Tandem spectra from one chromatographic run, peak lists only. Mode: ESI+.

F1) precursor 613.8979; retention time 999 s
-----
295.219: 6
331.163: 3
333.174: 2
415.227: 6
519.409: 28
520.442: 7
521.390: 2
568.410: 3
577.417: 100
578.418: 36
579.380: 6
597.462: 2
-----

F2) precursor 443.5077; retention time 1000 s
-----
175.094: 10
261.095: 100
299.116: 10
309.297: 13
311.363: 15
315.142: 17
385.231: 28
398.191: 15
399.165: 15
425.353: 11
426.218: 9
428.328: 16
435.243: 14
441.498: 10
-----

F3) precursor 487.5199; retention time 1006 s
-----
305.123: 79
315.022: 29
316.125: 14
359.185: 15
428.298: 14
429.229: 27
430.184: 23
431.267: 14
441.224: 82
443.169: 19
445.221: 100
446.224: 29
469.328: 25
471.359: 39
-----

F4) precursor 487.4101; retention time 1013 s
-----
264.169: 15
305.086: 100
306.157: 25
315.192: 34
425.321: 18
426.368: 17
429.251: 28
441.235: 46
443.224: 28
445.210: 79
446.238: 18
469.351: 23
471.245: 32
485.441: 32
-----

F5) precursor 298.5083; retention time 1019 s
-----
180.053: 28
198.928: 44
212.053: 41
214.084: 56
227.178: 38
238.022: 30
251.041: 100
253.173: 36
256.241: 46
262.209: 25
268.262: 56
270.990: 35
280.240: 30
281.022: 73
-----

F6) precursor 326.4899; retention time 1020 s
-----
128.157: 2
150.147: 2
184.224: 7
186.222: 100
187.146: 3
269.185: 2
308.271: 3
-----

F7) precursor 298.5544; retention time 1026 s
-----
100.085: 21
111.075: 40
207.054: 27
212.116: 40
219.206: 96
220.209: 20
235.028: 23
240.053: 26
241.084: 23
252.055: 24
253.114: 100
278.990: 43
279.254: 16
281.285: 60
-----

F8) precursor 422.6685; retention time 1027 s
-----
134.149: 9
148.113: 11
195.084: 10
239.112: 4
296.236: 6
321.115: 7
322.269: 11
336.248: 100
337.292: 27
350.242: 12
351.297: 8
365.185: 3
377.241: 9
378.134: 3
-----

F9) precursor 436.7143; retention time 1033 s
-----
134.093: 42
148.123: 13
239.110: 5
322.215: 11
336.285: 60
337.298: 24
338.227: 5
350.247: 100
351.268: 40
352.306: 4
364.255: 9
365.174: 5
390.202: 5
391.140: 9
-----

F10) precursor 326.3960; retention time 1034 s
-----
125.117: 2
139.147: 2
184.180: 4
186.190: 100
187.216: 8
195.030: 2
224.053: 4
226.176: 3
252.086: 2
264.238: 2
265.140: 2
282.215: 3
296.297: 4
298.085: 3
-----

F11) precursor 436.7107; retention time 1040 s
-----
134.087: 23
148.159: 14
195.114: 5
296.155: 4
322.211: 5
336.255: 65
337.283: 19
350.274: 100
351.281: 39
352.310: 6
364.344: 15
365.263: 5
391.176: 13
419.302: 6
-----

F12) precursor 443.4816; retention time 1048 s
-----
246.301: 21
261.113: 100
298.323: 28
306.812: 22
309.239: 20
311.305: 33
315.193: 20
354.303: 20
385.246: 35
397.166: 46
398.331: 20
399.149: 65
425.153: 24
425.367: 31
-----

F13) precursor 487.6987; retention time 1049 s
-----
305.137: 100
315.130: 44
343.190: 15
367.074: 14
429.302: 41
441.225: 20
442.328: 20
443.261: 15
445.308: 74
446.330: 24
467.896: 15
469.253: 24
471.293: 41
485.344: 17
-----

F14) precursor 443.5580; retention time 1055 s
-----
145.138: 26
199.028: 25
261.092: 100
262.048: 25
301.172: 27
313.194: 29
315.113: 55
337.067: 37
397.190: 41
399.003: 68
400.372: 26
424.396: 27
425.061: 28
425.262: 33
-----

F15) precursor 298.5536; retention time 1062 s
-----
111.116: 37
139.991: 34
219.178: 47
232.897: 74
239.116: 52
252.084: 36
254.743: 33
257.147: 100
261.147: 54
267.835: 48
273.772: 42
288.991: 45
295.226: 47
296.803: 34
-----

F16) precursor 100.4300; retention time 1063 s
-----
100.641: 100
-----

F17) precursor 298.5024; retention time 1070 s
-----
139.979: 73
238.959: 71
254.123: 100
256.070: 91
269.239: 68
279.201: 87
279.929: 84
281.091: 88
283.033: 74
283.899: 91
285.163: 100
-----

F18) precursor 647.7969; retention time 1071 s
-----
235.045: 14
291.064: 15
329.201: 7
347.197: 19
348.121: 6
367.140: 6
385.228: 38
386.181: 8
441.266: 100
442.268: 26
535.304: 6
536.363: 7
591.361: 49
592.394: 25
-----

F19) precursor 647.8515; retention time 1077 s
-----
235.068: 5
273.183: 4
291.040: 8
329.145: 9
330.117: 7
347.167: 17
385.196: 24
386.233: 11
441.263: 100
442.295: 31
443.281: 4
535.310: 8
591.334: 43
592.381: 21
-----

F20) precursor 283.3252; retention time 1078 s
-----
163.138: 4
184.004: 100
201.975: 49
203.011: 21
205.073: 4
212.013: 7
219.757: 7
219.993: 12
221.041: 5
223.055: 5
241.967: 4
247.256: 4
261.046: 4
265.238: 5
-----

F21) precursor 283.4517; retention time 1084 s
-----
149.177: 9
184.023: 83
202.001: 48
203.005: 100
204.155: 8
212.051: 14
220.995: 28
222.135: 11
241.802: 17
247.263: 28
263.008: 12
264.209: 8
265.279: 33
269.864: 8
-----

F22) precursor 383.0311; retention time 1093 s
-----
206.178: 17
283.002: 65
283.930: 100
299.983: 27
301.851: 39
302.772: 17
303.811: 21
305.237: 19
305.968: 25
319.694: 17
325.074: 20
325.836: 18
327.859: 17
338.052: 17
-----

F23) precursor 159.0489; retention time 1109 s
-----
112.944: 11
115.078: 31
141.920: 20
149.962: 100
-----

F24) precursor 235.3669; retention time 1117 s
-----
147.095: 37
151.114: 28
157.070: 47
159.066: 85
175.000: 34
185.038: 34
189.099: 57
189.977: 36
191.101: 100
203.051: 41
207.086: 55
216.964: 55
217.986: 22
219.022: 30
-----

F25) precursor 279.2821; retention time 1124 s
-----
121.125: 41
135.069: 52
149.118: 36
181.118: 60
191.117: 52
208.124: 100
209.098: 41
219.024: 50
258.048: 47
259.020: 51
261.066: 48
263.985: 47
275.919: 79
276.892: 92
-----

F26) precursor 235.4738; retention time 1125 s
-----
157.027: 58
159.099: 100
175.096: 87
176.104: 51
185.080: 47
189.115: 74
189.964: 53
191.059: 43
193.120: 57
203.106: 74
207.097: 52
215.915: 33
217.060: 49
219.049: 64
-----

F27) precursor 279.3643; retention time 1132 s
-----
145.092: 17
149.007: 44
177.029: 25
191.108: 24
204.958: 17
207.000: 23
208.077: 100
209.106: 21
219.027: 40
220.076: 36
237.057: 19
261.088: 49
276.010: 19
276.887: 31
-----

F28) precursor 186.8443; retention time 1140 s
-----
115.005: 100
135.985: 34
141.008: 37
142.921: 49
144.040: 33
154.963: 61
155.140: 23
156.898: 25
158.920: 44
161.864: 57
163.927: 76
164.204: 29
167.158: 25
176.991: 15
-----

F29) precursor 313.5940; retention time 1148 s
-----
109.120: 100
111.113: 33
125.016: 26
151.135: 29
180.976: 22
221.109: 29
239.060: 21
239.253: 22
252.159: 25
257.179: 73
258.138: 33
294.146: 28
296.092: 27
296.293: 28
-----

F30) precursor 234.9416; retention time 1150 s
-----
157.081: 48
159.113: 51
176.161: 39
185.025: 39
189.078: 100
189.926: 32
191.122: 50
192.975: 56
207.019: 97
211.977: 40
215.018: 37
215.880: 49
217.036: 68
218.988: 89
-----

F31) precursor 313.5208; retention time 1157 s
-----
109.131: 100
125.137: 29
157.082: 16
214.200: 38
239.156: 20
243.012: 18
252.085: 17
257.030: 25
257.239: 68
281.179: 16
289.699: 44
290.834: 26
295.247: 36
296.066: 21
-----

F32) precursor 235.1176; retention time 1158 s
-----
119.118: 28
131.127: 52
147.161: 27
157.087: 24
159.164: 100
175.080: 55
176.102: 27
189.074: 99
191.148: 37
203.098: 42
206.940: 24
215.066: 32
217.089: 42
219.040: 56
-----

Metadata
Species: Fungi
Instrument: amaZon X
Preparation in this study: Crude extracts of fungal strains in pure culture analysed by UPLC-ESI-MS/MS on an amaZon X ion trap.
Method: UPLC-ESI-MS/MS, amaZon X
Material: crude extract of pure fungal culture
Setting: root endosphere isolate
Data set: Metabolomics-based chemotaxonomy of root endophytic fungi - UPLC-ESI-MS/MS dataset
